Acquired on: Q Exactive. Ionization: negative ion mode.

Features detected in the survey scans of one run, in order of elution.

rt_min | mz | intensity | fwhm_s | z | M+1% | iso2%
10.91 | 318.048 | 1.8e5 | 14 | - | - | -
10.91 | 465.090 | 1.2e5 | 16 | 1 | 24 | -
10.91 | 86.025 | 1.2e5 | 29 | - | - | -
10.91 | 507.044 | 5.0e4 | 6 | - | - | -
10.91 | 325.042 | 4.8e4 | 20 | - | - | -
10.91 | 380.051 | 4.3e4 | 9 | - | - | -
10.91 | 154.088 | 4.1e4 | 6 | - | - | -
10.93 | 326.975 | 5.6e4 | 16 | - | - | -
10.94 | 303.037 | 5.8e4 | 15 | - | - | -
10.94 | 355.017 | 5.3e4 | 12 | - | - | -
10.94 | 146.025 | 5.0e4 | 8 | - | - | -
10.94 | 174.964 | 4.7e4 | 8 | - | - | -
10.94 | 708.026 | 4.3e4 | 6 | - | - | -
10.96 | 229.036 | 8.6e4 | 15 | - | - | -
10.96 | 170.994 | 1.4e5 | 17 | - | - | -
10.96 | 100.041 | 1.2e5 | 85 | - | - | -
10.96 | 129.039 | 4.9e4 | 12 | - | - | -
10.96 | 703.995 | 4.7e4 | 6 | - | - | -
10.99 | 406.033 | 3.1e5 | 39 | - | - | -
10.99 | 424.042 | 2.7e5 | 6 | - | - | -
10.99 | 392.037 | 2.2e5 | 6 | 1 | 24 | -
10.99 | 289.033 | 2.0e5 | 13 | 1 | 6 | -
10.99 | 389.018 | 1.9e5 | 8 | 1 | 16 | -
10.99 | 426.983 | 1.7e5 | 6 | - | - | -
10.99 | 537.055 | 1.3e5 | 6 | 1 | 17 | -
10.99 | 382.994 | 9.7e4 | 7 | - | - | -
10.99 | 146.994 | 9.5e4 | 6 | - | - | -
10.99 | 145.051 | 9.0e4 | 11 | - | - | -
10.99 | 549.940 | 6.2e4 | 9 | - | - | -
10.99 | 90.972 | 5.4e4 | 18 | - | - | -
10.99 | 388.022 | 5.2e4 | 6 | - | - | -
10.99 | 220.179 | 5.0e4 | 8 | - | - | -
10.99 | 244.986 | 4.6e4 | 6 | - | - | -
11.01 | 188.982 | 1.5e5 | 33 | - | - | -
11.01 | 625.938 | 9.7e4 | 11 | - | - | -
11.04 | 545.969 | 3.3e5 | 11 | 1 | 20 | 11
11.04 | 587.981 | 2.2e5 | 12 | - | - | -
11.04 | 439.055 | 2.0e5 | 22 | - | - | -
11.04 | 392.904 | 1.9e5 | 16 | - | - | -
11.04 | 310.989 | 1.3e5 | 10 | - | - | -
11.04 | 517.475 | 1.1e5 | 4 | - | - | -
11.04 | 506.020 | 1.0e5 | 13 | - | - | -
11.04 | 84.009 | 9.2e4 | 6 | - | - | -
11.04 | 570.966 | 9.1e4 | 13 | 1 | 43 | -
11.04 | 631.972 | 8.1e4 | 4 | - | - | -
11.04 | 539.070 | 7.7e4 | 10 | - | - | -
11.04 | 121.041 | 5.5e4 | 9 | - | - | -
11.04 | 239.004 | 5.0e4 | 6 | - | - | -
11.04 | 74.994 | 4.9e4 | 8 | - | - | -
11.04 | 233.011 | 4.7e4 | 12 | - | - | -
11.04 | 427.043 | 4.4e4 | 8 | - | - | -
11.06 | 264.977 | 1.3e5 | 4 | - | - | -
11.06 | 284.979 | 9.8e4 | 7 | - | - | -
11.06 | 528.459 | 9.0e4 | 4 | - | - | -
11.06 | 307.024 | 7.8e4 | 3 | - | - | -
11.06 | 281.464 | 6.7e4 | 3 | - | - | -
11.06 | 346.058 | 6.0e4 | 6 | - | - | -
11.06 | 573.966 | 5.2e4 | 10 | - | - | -
11.08 | 423.113 | 5.9e4 | 7 | - | - | -
11.09 | 78.959 | 3.5e5 | 19 | - | - | -
11.09 | 516.975 | 3.3e5 | 9 | - | - | -
11.09 | 135.040 | 2.6e5 | 6 | - | - | -
11.09 | 423.247 | 2.3e5 | 6 | - | - | -
11.09 | 158.925 | 2.1e5 | 13 | - | - | -
11.09 | 423.070 | 1.6e5 | 19 | - | - | -
11.09 | 199.171 | 1.4e5 | 81 | - | - | -
11.09 | 135.013 | 1.3e5 | 6 | - | - | -
11.09 | 588.983 | 1.1e5 | 9 | - | - | -
11.09 | 558.914 | 9.3e4 | 16 | - | - | -
11.09 | 422.066 | 8.0e4 | 4 | - | - | -
11.09 | 438.010 | 7.8e4 | 18 | - | - | -
11.09 | 603.967 | 7.6e4 | 9 | - | - | -
11.09 | 535.038 | 7.1e4 | 13 | - | - | -
11.09 | 563.937 | 5.4e4 | 12 | - | - | -
11.09 | 263.058 | 4.2e4 | 3 | - | - | -
11.11 | 457.997 | 5.3e5 | 15 | - | - | -
11.11 | 427.028 | 1.4e5 | 18 | - | - | -
11.11 | 422.006 | 1.1e5 | 9 | - | - | -
11.11 | 422.052 | 9.4e4 | 7 | - | - | -
11.11 | 497.056 | 8.4e4 | 10 | - | - | -
11.11 | 134.048 | 4.1e5 | 22 | - | - | -
11.11 | 290.008 | 1.7e5 | 10 | - | - | -
11.11 | 115.077 | 1.2e5 | 6 | - | - | -
11.11 | 81.779 | 9.7e4 | 12 | - | - | -
11.11 | 421.802 | 8.6e4 | 7 | - | - | -
11.11 | 331.495 | 8.2e4 | 9 | - | - | -
11.11 | 247.046 | 7.9e4 | 3 | - | - | -
11.11 | 330.048 | 6.6e4 | 4 | - | - | -
11.13 | 367.487 | 4.6e5 | 14 | 2 | 33 | -
11.13 | 422.797 | 3.4e5 | 8 | - | - | -
11.13 | 350.043 | 3.2e5 | 12 | - | - | -
11.13 | 424.053 | 1.7e5 | 21 | - | - | -
11.14 | 207.005 | 5.8e5 | 10 | - | - | -
11.14 | 282.021 | 4.4e5 | 4 | - | - | -
11.14 | 264.474 | 3.8e5 | 15 | - | - | -
11.14 | 423.062 | 3.7e5 | 24 | - | - | -
11.14 | 206.937 | 3.6e5 | 7 | - | - | -
11.14 | 228.985 | 2.1e5 | 13 | - | - | -
11.14 | 306.052 | 1.7e5 | 18 | - | - | -
11.14 | 101.005 | 1.4e5 | 18 | - | - | -
11.14 | 244.962 | 1.4e5 | 9 | - | - | -
11.14 | 217.036 | 1.3e5 | 12 | - | - | -
11.14 | 78.958 | 1.2e5 | 9 | - | - | -
11.14 | 278.952 | 1.1e5 | 4 | - | - | -
11.14 | 536.960 | 1.1e5 | 10 | - | - | -
11.14 | 441.000 | 1.1e5 | 7 | - | - | -
11.14 | 237.125 | 8.0e4 | 4 | - | - | -
11.14 | 280.056 | 6.0e4 | 6 | - | - | -
11.14 | 260.860 | 5.9e4 | 13 | - | - | -
11.16 | 501.001 | 4.4e4 | 12 | - | - | -
11.16 | 154.999 | 2.5e5 | 77 | - | - | -
11.16 | 74.001 | 2.2e5 | 18 | - | - | -
11.16 | 440.059 | 8.6e4 | 6 | - | - | -
11.16 | 407.994 | 8.2e4 | 6 | - | - | -
11.16 | 246.019 | 7.1e4 | 6 | - | - | -
11.19 | 135.020 | 3.5e5 | 16 | - | - | -
11.19 | 423.249 | 3.4e5 | 3 | - | - | -
11.19 | 134.985 | 2.8e5 | 6 | - | - | -
11.19 | 105.758 | 2.7e5 | 34 | - | - | -
11.19 | 567.055 | 2.5e5 | 10 | 1 | 11 | -
11.19 | 278.057 | 2.0e5 | 9 | - | - | -
11.19 | 408.033 | 1.7e5 | 45 | - | - | -
11.19 | 86.001 | 1.3e5 | 16 | - | - | -
11.19 | 101.003 | 1.2e5 | 15 | - | - | -
11.19 | 291.036 | 9.6e4 | 7 | - | - | -
11.19 | 497.139 | 9.4e4 | 4 | - | - | -
11.19 | 508.997 | 7.0e4 | 9 | - | - | -
11.21 | 422.792 | 3.6e5 | 8 | - | - | -
11.21 | 516.959 | 6.1e4 | 16 | - | - | -
11.21 | 87.009 | 6.0e5 | 15 | - | - | -
11.21 | 71.014 | 4.4e5 | 28 | - | - | -
11.21 | 112.988 | 4.4e5 | 10 | - | - | -
11.21 | 72.993 | 4.2e5 | 15 | - | - | -
11.21 | 157.012 | 3.5e5 | 51 | - | - | -
11.21 | 402.996 | 3.2e5 | 12 | - | - | -
11.21 | 135.047 | 3.2e5 | 12 | - | - | -
11.21 | 135.014 | 3.0e5 | 6 | - | - | -
11.21 | 289.116 | 1.8e5 | 10 | - | - | -
11.21 | 381.039 | 1.3e5 | 21 | - | - | -
11.21 | 346.058 | 7.9e4 | 6 | - | - | -
11.21 | 244.971 | 6.7e4 | 4 | - | - | -
11.21 | 261.043 | 5.4e4 | 9 | - | - | -
11.23 | 437.007 | 1.7e5 | 38 | - | - | -
11.24 | 438.023 | 3.0e5 | 39 | 1 | 32 | -
11.24 | 423.260 | 2.6e5 | 3 | - | - | -
11.24 | 146.046 | 1.5e5 | 28 | - | - | -
11.24 | 713.507 | 1.5e5 | 21 | - | - | -
11.24 | 161.026 | 1.4e5 | 51 | - | - | -
11.24 | 261.026 | 1.2e5 | 4 | - | - | -
11.24 | 130.051 | 1.1e5 | 28 | - | - | -
11.24 | 598.104 | 1.0e5 | 15 | - | - | -
11.24 | 421.798 | 9.7e4 | 12 | - | - | -
11.24 | 282.523 | 8.7e4 | 3 | - | - | -
11.24 | 308.979 | 8.7e4 | 10 | - | - | -
11.24 | 304.983 | 7.9e4 | 13 | - | - | -
11.24 | 422.066 | 7.3e4 | 6 | - | - | -
11.26 | 321.047 | 4.7e5 | 12 | 1 | 29 | -
11.26 | 422.058 | 1.9e5 | 28 | - | - | -
11.26 | 422.781 | 1.0e5 | 4 | - | - | -
11.26 | 421.043 | 9.0e4 | 27 | - | - | -
11.26 | 422.264 | 5.4e4 | 6 | - | - | -
11.26 | 176.021 | 4.6e5 | 13 | - | - | -
11.26 | 100.041 | 1.2e5 | 113 | - | - | -
11.26 | 353.044 | 6.7e4 | 4 | - | - | -
11.26 | 307.021 | 6.0e4 | 4 | - | - | -
11.28 | 422.005 | 1.0e5 | 13 | - | - | -
11.29 | 277.145 | 5.4e4 | 7 | - | - | -
11.29 | 406.045 | 4.6e4 | 4 | - | - | -
11.31 | 426.032 | 4.0e5 | 24 | - | - | -
11.31 | 112.988 | 2.9e5 | 6 | - | - | -
11.31 | 131.035 | 1.7e5 | 136 | - | - | -
11.31 | 319.032 | 7.3e4 | 10 | - | - | -
11.31 | 112.999 | 6.9e4 | 6 | - | - | -
11.31 | 423.271 | 6.1e4 | 6 | - | - | -
11.31 | 277.057 | 5.8e4 | 9 | - | - | -
11.31 | 238.979 | 4.9e4 | 4 | - | - | -
11.31 | 348.027 | 4.4e4 | 6 | - | - | -
11.34 | 104.036 | 2.7e5 | 15 | - | - | -
11.34 | 319.045 | 9.2e4 | 15 | - | - | -
11.34 | 460.005 | 6.8e4 | 16 | - | - | -
11.34 | 130.088 | 6.8e4 | 110 | - | - | -
11.34 | 385.009 | 5.6e4 | 4 | - | - | -
11.34 | 362.053 | 4.5e4 | 10 | - | - | -
11.36 | 422.797 | 2.6e5 | 10 | 1 | 14 | -
11.36 | 135.075 | 1.9e5 | 9 | - | - | -
11.36 | 135.041 | 1.8e5 | 6 | - | - | -
11.36 | 101.004 | 1.2e5 | 10 | - | - | -
11.36 | 138.020 | 1.2e5 | 22 | - | - | -
11.36 | 227.202 | 1.0e5 | 4 | - | - | -
11.36 | 143.072 | 9.3e4 | 121 | - | - | -
11.36 | 233.155 | 8.3e4 | 6 | - | - | -
11.36 | 115.040 | 8.1e4 | 4 | - | - | -
11.36 | 536.069 | 7.2e4 | 6 | - | - | -
11.36 | 467.046 | 6.5e4 | 12 | - | - | -
11.36 | 392.029 | 6.0e4 | 7 | - | - | -
11.36 | 346.057 | 5.0e4 | 3 | - | - | -
11.36 | 220.180 | 4.6e4 | 4 | - | - | -
11.36 | 527.067 | 4.2e4 | 13 | - | - | -
11.38 | 362.042 | 4.4e5 | 18 | - | - | -
11.38 | 422.935 | 6.1e4 | 9 | - | - | -
11.39 | 135.014 | 2.0e5 | 10 | - | - | -
11.39 | 449.034 | 1.4e5 | 9 | - | - | -
11.39 | 348.058 | 5.4e4 | 3 | - | - | -
11.39 | 474.977 | 5.1e4 | 3 | - | - | -
11.39 | 389.018 | 5.0e4 | 21 | - | - | -
11.39 | 309.993 | 4.8e4 | 4 | - | - | -
11.40 | 425.081 | 4.2e5 | 12 | 1 | 24 | -
11.40 | 241.012 | 3.3e5 | 12 | 1 | 11 | -
11.41 | 78.959 | 1.3e5 | 9 | - | - | -
11.41 | 177.030 | 8.9e4 | 19 | - | - | -
11.41 | 129.056 | 7.9e4 | 375 | - | - | -
11.41 | 177.041 | 7.2e4 | 6 | - | - | -
11.41 | 421.804 | 6.4e4 | 9 | - | - | -
11.41 | 280.057 | 5.9e4 | 13 | - | - | -
11.41 | 246.019 | 5.1e4 | 4 | - | - | -
11.41 | 309.047 | 4.6e4 | 12 | - | - | -
11.41 | 230.987 | 4.5e4 | 6 | - | - | -
11.43 | 429.089 | 6.3e4 | 10 | - | - | -
11.43 | 655.087 | 4.3e4 | 10 | - | - | -
11.43 | 116.036 | 1.5e5 | 116 | - | - | -
11.43 | 135.020 | 1.2e5 | 10 | - | - | -
11.43 | 259.023 | 7.4e4 | 16 | - | - | -
11.43 | 534.996 | 7.3e4 | 13 | - | - | -
11.43 | 682.999 | 5.7e4 | 27 | - | - | -
11.43 | 326.974 | 5.4e4 | 7 | - | - | -
11.43 | 96.009 | 5.0e4 | 9 | - | - | -
11.43 | 306.077 | 4.2e4 | 18 | - | - | -
11.46 | 452.994 | 1.5e5 | 37 | 1 | 21 | -
11.46 | 98.967 | 1.2e5 | 138 | - | - | -
11.46 | 432.092 | 9.7e4 | 10 | - | - | -
11.46 | 438.996 | 9.1e4 | 4 | - | - | -
11.46 | 88.041 | 7.5e4 | 6 | - | - | -
11.46 | 423.113 | 7.2e4 | 12 | - | - | -
11.46 | 421.800 | 5.7e4 | 10 | - | - | -
11.46 | 422.259 | 5.6e4 | 16 | - | - | -
11.46 | 965.989 | 5.5e4 | 6 | - | - | -
11.46 | 633.106 | 5.4e4 | 10 | - | - | -
11.46 | 317.032 | 5.3e4 | 6 | - | - | -
11.46 | 307.032 | 4.7e4 | 13 | - | - | -
11.46 | 481.002 | 4.7e4 | 6 | - | - | -
11.46 | 364.003 | 4.5e4 | 3 | - | - | -
11.48 | 480.985 | 4.3e4 | 9 | - | - | -
11.48 | 154.975 | 1.6e5 | 12 | - | - | -
11.48 | 423.244 | 1.1e5 | 4 | - | - | -
11.48 | 151.038 | 9.7e4 | 6 | - | - | -
11.48 | 445.006 | 9.1e4 | 23 | - | - | -
11.48 | 101.005 | 8.6e4 | 6 | - | - | -
11.48 | 129.092 | 7.0e4 | 9 | - | - | -
11.48 | 742.072 | 5.9e4 | 6 | - | - | -
11.48 | 102.028 | 5.0e4 | 7 | - | - | -
11.48 | 238.008 | 4.4e4 | 6 | - | - | -
11.48 | 394.978 | 4.3e4 | 6 | - | - | -
11.48 | 381.009 | 4.2e4 | 18 | - | - | -
11.51 | 184.986 | 3.4e5 | 18 | - | - | -
11.51 | 285.073 | 2.9e5 | 11 | - | - | -
11.51 | 362.998 | 2.5e5 | 12 | - | - | -
11.51 | 207.005 | 1.8e5 | 8 | - | - | -
11.51 | 143.108 | 1.6e5 | 433 | - | - | -
11.51 | 135.048 | 1.5e5 | 4 | - | - | -
11.51 | 341.074 | 1.5e5 | 15 | 1 | 22 | -
11.51 | 275.089 | 7.4e4 | 12 | - | - | -
11.51 | 427.075 | 6.8e4 | 23 | - | - | -
11.51 | 137.025 | 6.5e4 | 171 | - | - | -
11.51 | 244.971 | 5.9e4 | 20 | - | - | -
11.51 | 238.979 | 5.6e4 | 5 | - | - | -
11.51 | 380.018 | 5.1e4 | 11 | - | - | -
11.51 | 353.044 | 4.5e4 | 24 | - | - | -
11.53 | 511.107 | 7.7e4 | 12 | - | - | -
11.53 | 157.051 | 7.6e4 | 172 | - | - | -
11.53 | 135.012 | 7.0e4 | 9 | - | - | -
11.53 | 557.082 | 5.9e4 | 9 | - | - | -
11.53 | 118.023 | 5.6e4 | 14 | - | - | -
11.53 | 190.036 | 5.5e4 | 7 | - | - | -
11.53 | 230.987 | 5.1e4 | 6 | - | - | -
11.53 | 218.024 | 4.8e4 | 11 | - | - | -
11.53 | 159.067 | 4.5e4 | 6 | - | - | -
11.55 | 422.977 | 7.6e4 | 8 | - | - | -
11.56 | 423.248 | 1.5e5 | 12 | - | - | -
11.56 | 135.044 | 1.3e5 | 6 | - | - | -
11.56 | 402.012 | 1.1e5 | 15 | - | - | -
11.56 | 533.088 | 1.1e5 | 11 | - | - | -
11.56 | 206.031 | 8.7e4 | 8 | - | - | -
11.56 | 114.056 | 7.3e4 | 6 | - | - | -
11.56 | 206.935 | 6.9e4 | 12 | - | - | -
11.56 | 414.992 | 5.6e4 | 9 | - | - | -
11.56 | 286.077 | 4.8e4 | 13 | - | - | -
11.56 | 309.993 | 4.8e4 | 6 | - | - | -
11.56 | 556.980 | 4.6e4 | 5 | - | - | -
11.58 | 135.071 | 5.1e5 | 11 | - | - | -
11.58 | 310.989 | 1.4e5 | 16 | - | - | -
11.58 | 233.031 | 6.9e4 | 3 | - | - | -
11.58 | 295.031 | 6.9e4 | 5 | - | - | -
11.58 | 143.035 | 6.5e4 | 6 | - | - | -
11.58 | 689.009 | 6.2e4 | 17 | - | - | -
11.58 | 145.051 | 5.0e4 | 8 | - | - | -
11.58 | 146.025 | 4.9e4 | 8 | - | - | -
11.60 | 334.011 | 3.3e5 | 12 | - | - | -
11.60 | 368.978 | 4.6e4 | 11 | - | - | -
11.61 | 352.042 | 1.6e5 | 30 | - | - | -
11.61 | 141.020 | 8.0e4 | 29 | - | - | -
11.61 | 242.031 | 7.2e4 | 16 | - | - | -
11.61 | 102.020 | 5.4e4 | 69 | - | - | -
11.61 | 407.064 | 5.1e4 | 49 | - | - | -
11.61 | 230.000 | 5.0e4 | 8 | - | - | -
11.61 | 82.030 | 4.6e4 | 8 | - | - | -
11.63 | 459.002 | 2.5e5 | 35 | - | - | -
11.63 | 135.039 | 1.8e5 | 9 | - | - | -
11.63 | 667.027 | 1.5e5 | 30 | - | - | -
11.63 | 220.179 | 5.4e4 | 13 | - | - | -
11.63 | 315.031 | 5.0e4 | 6 | - | - | -
11.66 | 227.202 | 9.1e4 | 3 | - | - | -
11.66 | 263.022 | 6.3e4 | 8 | - | - | -
11.66 | 235.046 | 6.2e4 | 20 | - | - | -
11.68 | 365.022 | 8.7e4 | 29 | - | - | -
11.68 | 149.010 | 1.1e5 | 15 | - | - | -
11.68 | 134.048 | 1.1e5 | 54 | - | - | -
11.68 | 340.063 | 6.8e4 | 14 | - | - | -
11.68 | 535.585 | 5.5e4 | 8 | - | - | -
11.68 | 501.001 | 5.2e4 | 9 | - | - | -
11.68 | 364.054 | 4.5e4 | 11 | - | - | -
11.71 | 228.997 | 5.4e5 | 46 | - | - | -
11.71 | 135.036 | 4.6e5 | 8 | - | - | -
11.71 | 84.009 | 9.6e4 | 151 | - | - | -
11.71 | 929.305 | 8.5e4 | 12 | - | - | -
11.71 | 465.090 | 7.6e4 | 31 | - | - | -
11.71 | 736.987 | 5.1e4 | 8 | - | - | -
11.74 | 135.072 | 3.8e5 | 5 | - | - | -
11.74 | 134.989 | 3.0e5 | 12 | - | - | -
11.74 | 365.035 | 2.0e5 | 26 | 1 | 13 | -
11.74 | 293.050 | 1.8e5 | 23 | 1 | 18 | -
11.74 | 568.074 | 1.5e5 | 13 | 1 | 11 | -
11.74 | 744.089 | 1.5e5 | 12 | - | - | -
11.74 | 135.045 | 9.5e4 | 5 | - | - | -
11.74 | 371.540 | 8.6e4 | 14 | 2 | 30 | -
11.74 | 115.040 | 7.2e4 | 395 | - | - | -
11.74 | 643.120 | 6.7e4 | 11 | - | - | -
11.74 | 157.087 | 6.3e4 | 182 | - | - | -
11.74 | 318.048 | 6.1e4 | 18 | - | - | -
11.74 | 406.045 | 6.1e4 | 26 | - | - | -
11.74 | 135.012 | 5.2e4 | 6 | - | - | -
11.74 | 403.032 | 4.7e4 | 15 | - | - | -
11.76 | 335.044 | 4.1e5 | 21 | 1 | 13 | -
11.76 | 87.009 | 4.8e5 | 8 | - | - | -
11.76 | 395.029 | 1.3e5 | 20 | 1 | 17 | -
11.76 | 422.781 | 5.1e4 | 9 | - | - | -
11.76 | 387.016 | 4.9e4 | 21 | - | - | -
11.76 | 563.036 | 4.8e4 | 11 | - | - | -
11.78 | 388.967 | 4.8e4 | 14 | - | - | -
11.79 | 112.988 | 3.7e5 | 149 | - | - | -
11.79 | 76.970 | 2.3e5 | 29 | - | - | -
11.79 | 188.982 | 1.6e5 | 30 | - | - | -
11.79 | 239.004 | 1.3e5 | 26 | - | - | -
11.79 | 535.085 | 1.2e5 | 12 | - | - | -
11.79 | 96.978 | 1.1e5 | 295 | - | - | -
11.79 | 114.056 | 6.7e4 | 20 | - | - | -
11.79 | 465.984 | 6.5e4 | 14 | - | - | -
11.79 | 288.084 | 6.0e4 | 9 | - | - | -
11.79 | 360.049 | 5.4e4 | 12 | - | - | -
11.79 | 336.058 | 4.3e4 | 25 | - | - | -
11.79 | 277.057 | 4.3e4 | 14 | - | - | -
11.81 | 424.056 | 8.1e4 | 11 | - | - | -
11.81 | 135.026 | 3.7e5 | 9 | - | - | -
11.81 | 135.071 | 2.9e5 | 9 | - | - | -
11.81 | 168.982 | 1.8e5 | 11 | - | - | -
11.81 | 404.029 | 1.2e5 | 16 | 1 | 19 | -
11.81 | 334.047 | 1.1e5 | 19 | - | - | -
11.81 | 205.036 | 1.1e5 | 15 | - | - | -
11.81 | 232.010 | 9.5e4 | 5 | - | - | -
11.81 | 221.031 | 9.0e4 | 5 | - | - | -
11.81 | 152.036 | 6.7e4 | 179 | - | - | -
11.81 | 427.042 | 6.0e4 | 8 | - | - | -
11.81 | 144.031 | 6.0e4 | 14 | - | - | -
11.81 | 90.028 | 5.5e4 | 27 | - | - | -
11.81 | 112.041 | 5.4e4 | 320 | - | - | -
11.81 | 291.088 | 4.8e4 | 12 | - | - | -
11.81 | 180.990 | 4.4e4 | 74 | - | - | -
11.83 | 483.044 | 1.0e5 | 11 | 1 | 15 | -
11.84 | 135.074 | 1.4e5 | 8 | - | - | -
11.84 | 439.036 | 8.1e4 | 9 | 1 | 21 | -
11.84 | 122.025 | 4.9e4 | 162 | - | - | -
11.84 | 159.067 | 4.5e4 | 21 | - | - | -
11.86 | 424.042 | 5.3e5 | 12 | - | - | -
11.86 | 135.036 | 2.5e5 | 11 | - | - | -
11.86 | 321.047 | 1.7e5 | 15 | - | - | -
11.86 | 149.046 | 6.3e4 | 35 | - | - | -
11.86 | 417.054 | 5.2e4 | 12 | - | - | -
11.86 | 119.035 | 4.2e4 | 8 | - | - | -
11.88 | 440.999 | 1.1e5 | 11 | 1 | 15 | -
11.88 | 279.037 | 1.1e5 | 16 | - | - | -
11.89 | 267.036 | 5.3e5 | 14 | 1 | 11 | -
11.89 | 426.070 | 3.4e5 | 49 | - | - | -
11.89 | 841.158 | 1.9e5 | 12 | 1 | 44 | -
11.89 | 100.988 | 1.5e5 | 17 | - | - | -
11.89 | 408.060 | 1.5e5 | 52 | - | - | -
11.89 | 422.039 | 7.3e4 | 3 | - | - | -
11.89 | 126.020 | 6.4e4 | 24 | - | - | -
11.89 | 374.998 | 6.3e4 | 7 | - | - | -
11.89 | 348.058 | 6.2e4 | 12 | - | - | -
11.89 | 145.051 | 6.1e4 | 163 | - | - | -
11.89 | 93.035 | 5.9e4 | 405 | - | - | -
